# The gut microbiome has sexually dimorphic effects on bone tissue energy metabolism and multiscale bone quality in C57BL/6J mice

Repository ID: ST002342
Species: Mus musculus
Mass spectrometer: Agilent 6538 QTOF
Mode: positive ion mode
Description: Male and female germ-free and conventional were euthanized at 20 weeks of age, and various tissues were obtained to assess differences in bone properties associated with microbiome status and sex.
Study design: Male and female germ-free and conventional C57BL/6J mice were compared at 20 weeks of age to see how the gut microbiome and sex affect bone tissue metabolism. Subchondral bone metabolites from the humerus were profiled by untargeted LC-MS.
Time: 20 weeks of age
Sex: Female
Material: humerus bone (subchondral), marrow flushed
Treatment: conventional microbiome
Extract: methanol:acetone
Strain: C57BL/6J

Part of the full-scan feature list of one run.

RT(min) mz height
21.61 149.021 8.9e2
21.64 100.074 1.8e3
21.64 259.125 1.2e3
21.64 305.239 1.1e3
21.66 126.957 1.6e3
21.66 262.918 9.4e2
21.71 215.119 1.9e3
21.71 239.234 9.7e2
21.71 441.294 9.4e2
21.73 111.943 1.8e3
21.73 226.158 1.5e3
21.73 166.128 1.3e3
21.73 161.101 1.2e3
21.77 126.965 1.8e3
21.77 672.618 8.4e2
21.80 100.956 6.2e3
21.80 285.276 1.8e3
21.80 114.955 1.3e3
21.80 218.103 1.1e3
21.82 144.062 1.3e3
21.82 262.129 1.2e3
21.89 200.950 1.7e3
21.89 114.088 1.6e3
21.89 319.219 1.1e3
21.91 116.102 1.1e3
21.91 107.070 1.0e3
21.98 249.904 1.8e3
22.00 167.917 9.7e2
22.02 335.872 5.2e3
22.02 621.746 1.9e3
22.02 453.786 1.5e3
22.02 596.724 1.4e3
22.02 675.778 1.3e3
22.05 478.807 2.6e3
22.05 334.879 2.4e3
22.05 281.839 2.2e3
22.05 447.872 1.9e3
22.05 480.811 1.6e3
22.05 623.742 1.4e3
22.05 184.977 1.0e3
